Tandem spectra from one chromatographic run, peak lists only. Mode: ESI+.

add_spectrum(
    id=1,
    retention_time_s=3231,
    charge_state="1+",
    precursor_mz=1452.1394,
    mz_values=[718.671, 734.670, 748.684, 732.683, 917.695, 1393.191, 719.668, 692.638, 901.867, 717.723, 733.833, 760.727, 735.678, 716.709],
    intensity_values=[100, 60, 13, 12, 9, 4, 4, 4, 3, 3, 3, 3, 2, 2]
)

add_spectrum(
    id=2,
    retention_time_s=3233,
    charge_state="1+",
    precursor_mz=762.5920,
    mz_values=[184.007, 184.955, 185.988, 719.530],
    intensity_values=[100, 27, 11, 4]
)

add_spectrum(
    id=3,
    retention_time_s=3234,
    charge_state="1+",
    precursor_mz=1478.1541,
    mz_values=[718.645, 760.662, 744.661, 734.635, 743.690, 735.647, 742.666, 774.675, 943.647, 732.640, 758.707, 1419.178, 748.669, 719.563, 917.649, 717.780, 901.674, 759.840, 736.657, 757.719, 756.638, 761.624, 927.784],
    intensity_values=[100, 73, 55, 36, 17, 16, 15, 15, 12, 12, 9, 9, 9, 6, 5, 5, 4, 4, 3, 3, 3, 3, 2]
)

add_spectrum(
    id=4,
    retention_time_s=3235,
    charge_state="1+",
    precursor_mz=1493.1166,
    mz_values=[760.620, 734.631, 774.674, 748.668, 943.707, 917.687, 1435.271, 735.629, 761.672, 758.666],
    intensity_values=[100, 94, 17, 14, 7, 7, 6, 5, 3, 3]
)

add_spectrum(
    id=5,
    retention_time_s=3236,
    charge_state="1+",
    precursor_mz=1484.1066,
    mz_values=[742.724, 768.714, 766.628, 718.660, 760.519, 734.535, 716.600, 730.831, 692.620, 740.646, 735.789, 721.744, 1117.894, 719.601, 1112.383, 1425.273, 949.579, 762.770, 792.779, 925.722, 763.900, 732.613, 720.596, 780.618, 951.779, 535.594, 950.249, 746.767, 738.614, 899.691, 931.591, 803.861, 468.509, 1232.334, 901.932, 705.565],
    intensity_values=[100, 90, 84, 74, 47, 44, 43, 23, 21, 19, 17, 16, 13, 13, 10, 10, 10, 10, 9, 9, 9, 8, 8, 8, 8, 7, 7, 7, 6, 6, 6, 5, 5, 5, 5, 5]
)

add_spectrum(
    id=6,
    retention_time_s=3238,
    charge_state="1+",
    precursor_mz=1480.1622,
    mz_values=[719.662, 718.692, 761.673, 760.712, 745.703, 744.725, 734.694, 735.697, 775.696, 720.665, 762.665, 774.708, 944.730, 733.735, 732.727, 1420.152, 943.748, 746.681, 759.966, 1421.145, 736.808, 749.712, 748.700, 902.753, 758.739, 776.805, 901.819, 918.727],
    intensity_values=[100, 92, 67, 60, 34, 30, 21, 20, 17, 17, 14, 14, 13, 11, 11, 11, 8, 7, 5, 5, 4, 4, 4, 4, 4, 3, 3, 3]
)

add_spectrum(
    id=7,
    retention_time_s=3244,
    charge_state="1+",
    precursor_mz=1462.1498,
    mz_values=[718.615, 744.683, 758.707, 732.686, 719.616, 901.774, 743.780, 927.729, 1403.265, 742.602, 745.626, 769.844, 693.671, 716.746, 692.681, 720.732, 1402.250],
    intensity_values=[100, 94, 18, 15, 11, 8, 7, 6, 5, 5, 5, 4, 4, 4, 3, 2, 2]
)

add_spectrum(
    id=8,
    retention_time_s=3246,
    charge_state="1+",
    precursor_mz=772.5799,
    mz_values=[729.519, 183.987, 631.500, 713.632, 649.580, 772.585, 412.307, 184.985, 386.255, 507.248, 730.504],
    intensity_values=[100, 75, 21, 9, 7, 7, 5, 3, 3, 3, 2]
)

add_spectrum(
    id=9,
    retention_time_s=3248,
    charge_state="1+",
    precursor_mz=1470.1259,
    mz_values=[735.671, 734.547, 748.664, 749.669, 736.644, 892.624, 760.733, 707.585, 918.682, 1410.348, 1271.156, 693.031, 946.903, 763.088, 917.807, 1389.223, 750.756, 919.783, 764.750],
    intensity_values=[100, 80, 22, 15, 13, 5, 5, 4, 4, 4, 4, 4, 3, 3, 3, 3, 3, 2, 2]
)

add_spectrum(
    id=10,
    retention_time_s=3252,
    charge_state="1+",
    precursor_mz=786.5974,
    mz_values=[184.117, 727.886, 601.521, 504.239, 663.541, 558.640, 502.272, 503.399, 514.078],
    intensity_values=[100, 70, 31, 16, 15, 8, 6, 4, 2]
)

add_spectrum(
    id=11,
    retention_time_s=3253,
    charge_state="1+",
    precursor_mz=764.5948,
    mz_values=[184.073, 186.077, 185.077, 187.081, 125.000, 146.982],
    intensity_values=[100, 44, 40, 10, 3, 2]
)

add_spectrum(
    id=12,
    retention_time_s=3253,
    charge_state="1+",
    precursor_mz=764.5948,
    mz_values=[705.608, 184.112, 186.138, 185.100, 666.669, 637.161, 667.812, 706.589, 691.278, 188.184, 581.550, 529.286, 559.639, 187.061, 584.567, 385.432, 379.399, 721.470, 664.941, 498.511, 746.517],
    intensity_values=[100, 100, 48, 42, 15, 10, 10, 8, 7, 7, 6, 6, 6, 6, 5, 5, 5, 4, 3, 2, 2]
)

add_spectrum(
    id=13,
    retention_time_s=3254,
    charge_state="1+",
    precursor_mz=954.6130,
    mz_values=[934.368, 937.664, 869.681, 919.045, 895.845, 612.675, 611.660, 613.828, 907.307, 770.273, 630.256, 668.533, 847.982, 337.355, 331.108, 938.849, 842.024, 279.850],
    intensity_values=[100, 94, 88, 78, 77, 73, 71, 68, 49, 47, 35, 35, 32, 27, 25, 24, 14, 13]
)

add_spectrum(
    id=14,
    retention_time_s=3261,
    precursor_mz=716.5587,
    mz_values=[184.019, 592.781, 377.252, 462.464, 657.440, 395.305, 295.050, 349.302, 601.707, 422.070, 710.825],
    intensity_values=[100, 75, 66, 43, 31, 30, 28, 28, 20, 16, 14]
)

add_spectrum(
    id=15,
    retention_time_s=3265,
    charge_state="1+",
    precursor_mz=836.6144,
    mz_values=[184.006, 651.753, 738.803, 656.897, 739.473, 828.213, 522.455, 777.559, 577.625, 717.640, 513.359, 523.610, 369.887, 553.301, 653.699, 692.646, 511.263, 821.737],
    intensity_values=[100, 11, 7, 6, 6, 6, 5, 5, 5, 5, 4, 4, 3, 3, 2, 2, 2, 2]
)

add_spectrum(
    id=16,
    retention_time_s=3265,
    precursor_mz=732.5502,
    mz_values=[292.343, 266.245, 608.741, 634.537, 446.384, 612.869, 607.684, 421.482, 418.262, 578.584, 586.718, 707.182, 540.644, 672.875, 464.314, 417.259, 585.747, 621.310, 184.038],
    intensity_values=[100, 81, 33, 27, 26, 20, 18, 9, 9, 8, 8, 7, 4, 4, 3, 3, 3, 2, 2]
)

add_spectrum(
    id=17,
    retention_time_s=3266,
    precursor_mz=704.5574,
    mz_values=[183.971, 581.616, 464.460, 606.500, 563.638, 559.952, 480.307, 686.613, 627.805, 676.775, 629.668, 478.554, 516.381, 525.404],
    intensity_values=[100, 9, 9, 7, 5, 4, 4, 4, 4, 4, 3, 3, 2, 2]
)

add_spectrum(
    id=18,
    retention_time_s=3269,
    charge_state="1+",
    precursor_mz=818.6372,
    mz_values=[184.062, 759.605, 758.602, 677.784, 720.690, 632.433, 552.343, 633.625, 694.766, 274.293],
    intensity_values=[100, 61, 14, 10, 5, 4, 3, 3, 2, 2]
)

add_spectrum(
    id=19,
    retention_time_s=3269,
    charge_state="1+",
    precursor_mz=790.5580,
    mz_values=[184.073, 731.498, 607.505, 186.077, 185.077, 146.981, 605.553, 585.521, 124.999, 345.835, 394.959, 341.383, 219.937, 342.294, 248.275, 115.006, 325.315],
    intensity_values=[100, 29, 19, 17, 17, 16, 7, 6, 4, 3, 3, 3, 3, 3, 3, 3, 2]
)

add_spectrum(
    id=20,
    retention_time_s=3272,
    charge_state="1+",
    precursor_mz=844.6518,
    mz_values=[785.752, 464.509, 826.798, 756.757, 784.892, 633.795, 802.722, 665.642, 184.188, 562.553, 746.461, 661.392, 649.522, 578.671, 702.805, 637.737, 502.406, 659.542, 733.463, 520.498, 672.078, 269.745],
    intensity_values=[100, 43, 30, 27, 22, 22, 21, 20, 18, 17, 16, 14, 12, 12, 12, 11, 11, 9, 7, 6, 4, 3]
)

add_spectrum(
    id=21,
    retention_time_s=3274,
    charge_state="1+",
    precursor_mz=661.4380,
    mz_values=[605.434, 606.078, 377.941, 647.188, 152.142, 267.194, 304.320],
    intensity_values=[100, 10, 6, 5, 3, 2, 2]
)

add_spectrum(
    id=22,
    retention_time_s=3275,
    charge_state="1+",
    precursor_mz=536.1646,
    mz_values=[299.061, 281.051, 149.045, 415.036, 344.976, 359.028, 167.055, 221.084, 341.018, 223.063, 239.095, 326.965, 225.042, 503.108, 147.066, 355.070],
    intensity_values=[100, 72, 57, 48, 23, 17, 14, 13, 11, 11, 6, 5, 4, 3, 3, 3]
)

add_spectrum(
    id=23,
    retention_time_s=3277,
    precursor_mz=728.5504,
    mz_values=[669.482, 338.277, 339.279, 337.274, 523.508, 146.982, 728.557, 184.073, 587.532, 545.494, 391.282, 392.285, 390.274, 110.113, 95.087, 375.748, 599.837],
    intensity_values=[100, 60, 40, 39, 36, 29, 25, 19, 11, 11, 11, 9, 6, 2, 2, 2, 2]
)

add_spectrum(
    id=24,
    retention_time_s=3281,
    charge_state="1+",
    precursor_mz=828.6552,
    mz_values=[184.068, 769.591, 478.338, 464.543, 687.643, 770.268, 810.619, 558.378, 576.460, 603.756, 686.746, 531.210, 479.478, 612.731, 566.248, 811.487, 798.464, 797.387, 305.162, 307.255, 589.193, 646.704, 574.459, 621.281, 672.943, 706.597, 465.299, 746.560, 772.438, 412.029, 544.183],
    intensity_values=[100, 38, 35, 34, 33, 29, 27, 26, 25, 18, 17, 17, 17, 16, 16, 15, 15, 13, 12, 11, 10, 10, 10, 9, 9, 8, 8, 7, 6, 5, 4]
)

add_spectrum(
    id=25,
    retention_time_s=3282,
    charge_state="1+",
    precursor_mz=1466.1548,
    mz_values=[760.644, 706.627, 705.825, 720.673, 774.722, 761.564, 1407.279, 943.886, 704.660, 732.680, 745.830, 944.745, 719.669, 747.819, 744.721, 735.795, 734.589, 703.500, 846.205, 887.604, 746.980, 762.664, 791.675, 775.635, 730.598, 692.950, 478.309, 707.559, 504.465, 721.659],
    intensity_values=[100, 81, 18, 18, 12, 9, 8, 8, 8, 8, 6, 6, 6, 5, 5, 5, 4, 4, 4, 4, 4, 4, 3, 3, 3, 3, 3, 2, 2, 2]
)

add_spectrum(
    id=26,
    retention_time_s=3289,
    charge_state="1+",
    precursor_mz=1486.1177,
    mz_values=[768.675, 718.648, 742.633, 744.712, 770.813, 767.856, 760.533, 782.815, 758.776, 692.595, 720.734, 627.731, 977.802, 716.538, 693.829, 1427.277, 719.616, 794.735, 927.904, 1025.167, 901.784, 464.524, 804.265, 740.604, 783.808, 769.668, 782.163, 766.560, 792.621, 899.698, 799.654, 724.431, 726.825, 682.770, 559.733, 784.671],
    intensity_values=[100, 72, 52, 50, 20, 13, 12, 12, 10, 9, 8, 7, 7, 7, 7, 7, 7, 6, 5, 5, 5, 5, 5, 4, 4, 4, 4, 4, 3, 3, 3, 3, 3, 3, 3, 3]
)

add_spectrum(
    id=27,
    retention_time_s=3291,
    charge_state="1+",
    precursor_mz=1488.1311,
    mz_values=[744.596, 718.638, 770.670, 768.682, 758.787, 745.584, 769.732, 784.724, 927.795, 732.670, 719.647, 901.821, 1429.282, 728.559, 794.654, 1428.023, 782.733, 692.658, 911.876, 742.588, 720.681, 756.772, 771.594, 783.586, 926.976, 760.713, 953.797, 829.729, 746.877],
    intensity_values=[100, 54, 29, 18, 10, 9, 9, 8, 8, 8, 6, 6, 5, 5, 4, 4, 3, 3, 3, 3, 3, 3, 3, 2, 2, 2, 2, 2, 2]
)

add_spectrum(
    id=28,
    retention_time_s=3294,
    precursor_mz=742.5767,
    mz_values=[184.048, 428.464, 480.497, 559.156, 448.527, 502.284, 736.898, 503.273],
    intensity_values=[100, 8, 6, 5, 4, 3, 3, 3]
)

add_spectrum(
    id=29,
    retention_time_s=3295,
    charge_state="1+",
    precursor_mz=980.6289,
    mz_values=[283.266, 937.244, 582.297, 310.179, 971.229, 838.663, 906.526, 757.766, 547.404, 276.251, 684.311, 479.709],
    intensity_values=[100, 90, 85, 66, 59, 44, 43, 24, 22, 21, 20, 18]
)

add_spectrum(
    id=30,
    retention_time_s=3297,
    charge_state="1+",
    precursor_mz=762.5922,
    mz_values=[184.007, 185.037, 186.050, 378.307, 385.281, 577.600],
    intensity_values=[100, 31, 11, 10, 3, 2]
)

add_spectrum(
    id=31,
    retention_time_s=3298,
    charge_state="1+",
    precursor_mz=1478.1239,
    mz_values=[718.592, 760.604, 744.640, 786.664, 774.658, 692.660, 732.695, 734.711, 943.676, 1419.140, 717.548, 901.626, 745.667, 761.659, 706.663, 733.654, 969.683, 800.837],
    intensity_values=[100, 72, 14, 14, 14, 13, 10, 10, 8, 8, 6, 5, 4, 4, 3, 2, 2, 2]
)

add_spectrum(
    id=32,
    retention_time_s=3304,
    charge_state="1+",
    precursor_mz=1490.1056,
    mz_values=[745.660, 744.631, 604.595, 603.577, 746.626, 605.626, 760.739, 770.778, 719.679, 771.817, 786.715, 730.713, 718.630, 704.583, 758.848, 772.637, 759.771, 1430.359, 785.764, 732.577, 703.713, 1431.255, 733.737, 969.850, 800.692, 784.782, 928.812, 914.076, 774.896, 463.435, 970.721, 805.954, 929.747, 927.654, 954.054, 606.265],
    intensity_values=[100, 85, 72, 63, 46, 40, 22, 19, 19, 19, 18, 17, 14, 11, 10, 7, 7, 6, 6, 6, 6, 5, 5, 4, 4, 4, 3, 3, 3, 3, 3, 3, 2, 2, 2, 2]
)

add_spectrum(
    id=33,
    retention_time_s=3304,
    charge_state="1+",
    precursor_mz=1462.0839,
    mz_values=[744.649, 718.647, 603.681, 577.628, 770.716, 692.684, 927.720, 719.729, 758.663, 604.978, 875.846, 901.714, 757.680, 732.909, 706.677, 693.687, 784.755],
    intensity_values=[100, 68, 43, 40, 14, 14, 8, 5, 4, 4, 4, 4, 4, 3, 3, 3, 2]
)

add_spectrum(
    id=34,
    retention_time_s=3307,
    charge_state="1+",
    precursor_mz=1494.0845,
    mz_values=[760.650, 734.611, 603.626, 750.492, 744.592, 733.681, 732.628, 761.730, 707.635, 787.716, 706.664, 774.789, 748.663, 786.654, 943.751, 1435.255, 627.563, 966.984, 746.691, 788.732, 995.023, 970.623, 775.740, 392.279, 762.870, 1434.290, 768.698, 917.639, 726.740, 720.700, 916.716, 944.696, 745.726, 364.240, 708.699, 801.749],
    intensity_values=[100, 67, 42, 36, 31, 30, 24, 23, 18, 16, 15, 15, 9, 8, 8, 6, 6, 6, 5, 5, 5, 4, 4, 4, 4, 4, 4, 3, 3, 3, 3, 3, 3, 3, 3, 3]
)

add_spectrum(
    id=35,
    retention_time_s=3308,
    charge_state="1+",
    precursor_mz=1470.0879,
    mz_values=[734.455, 707.642, 735.608, 763.734, 744.474, 709.709, 603.667, 1214.973, 736.706, 1411.185, 708.690, 726.615, 762.778, 737.789, 760.751, 340.789, 775.971, 748.842, 919.197, 1122.151, 719.690, 523.294, 622.158, 1215.850, 1189.510, 751.650, 585.457, 750.671, 749.629, 764.971, 945.823, 911.684, 777.741, 745.690, 1412.507, 722.675],
    intensity_values=[100, 99, 70, 56, 51, 42, 40, 37, 35, 31, 27, 26, 26, 25, 25, 25, 24, 24, 23, 22, 21, 20, 19, 18, 16, 15, 14, 14, 14, 13, 12, 12, 11, 10, 9, 8]
)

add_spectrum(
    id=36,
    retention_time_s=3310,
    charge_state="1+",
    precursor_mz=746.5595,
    mz_values=[605.566, 184.002, 604.643, 185.000, 603.661, 186.037],
    intensity_values=[100, 54, 17, 10, 7, 2]
)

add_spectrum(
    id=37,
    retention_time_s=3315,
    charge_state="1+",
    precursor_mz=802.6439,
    mz_values=[184.071, 743.619, 784.594, 198.027, 759.606, 704.622, 462.239, 662.020, 518.529, 549.744, 169.084, 475.264, 756.568, 744.578, 339.366, 612.747, 603.787, 378.268, 562.557, 799.675, 793.584, 478.400, 416.332, 386.378, 484.210, 767.645, 427.189, 520.652, 745.223, 617.712, 186.114],
    intensity_values=[100, 57, 35, 16, 10, 8, 7, 7, 7, 7, 6, 6, 6, 5, 5, 5, 4, 4, 4, 4, 4, 4, 4, 4, 4, 3, 3, 3, 3, 3, 2]
)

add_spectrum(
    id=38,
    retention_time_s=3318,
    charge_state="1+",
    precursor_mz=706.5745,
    mz_values=[184.023, 583.558, 561.795, 464.354, 608.825, 648.798, 687.893],
    intensity_values=[100, 6, 3, 2, 2, 2, 2]
)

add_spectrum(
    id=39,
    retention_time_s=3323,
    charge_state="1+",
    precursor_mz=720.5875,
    mz_values=[280.309, 676.403, 579.850, 184.178, 416.390, 459.423, 713.385, 436.279, 599.375, 378.434, 434.401, 677.687, 185.075, 590.388, 272.810, 388.300, 514.434],
    intensity_values=[100, 60, 56, 45, 28, 20, 17, 17, 17, 17, 16, 16, 13, 11, 10, 10, 9]
)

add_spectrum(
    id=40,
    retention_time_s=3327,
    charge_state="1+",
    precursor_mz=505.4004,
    mz_values=[267.287, 266.284, 446.272, 108.045, 364.295, 181.206, 344.719, 484.187, 429.487, 313.197, 252.265, 110.843],
    intensity_values=[100, 83, 18, 17, 9, 8, 7, 7, 7, 6, 6, 6]
)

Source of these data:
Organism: Homo sapiens
Acquired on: LTQ Orbitrap Velos
Preparation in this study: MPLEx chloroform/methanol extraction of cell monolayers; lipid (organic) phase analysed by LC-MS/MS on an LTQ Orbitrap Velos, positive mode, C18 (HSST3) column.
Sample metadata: time: 48 h; material: cultured lung cells, lipid extract; method: lipidomics LC-MS/MS, positive mode, C18 column, LTQ Orbitrap Velos; treatment: pandemic H1N1 influenza virus (Cal04); extract: MPLEx chloroform/methanol, organic phase (lipids); strain: Calu-3
Project: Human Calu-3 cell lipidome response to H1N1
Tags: omics, lipidomics, H7N9
MassIVE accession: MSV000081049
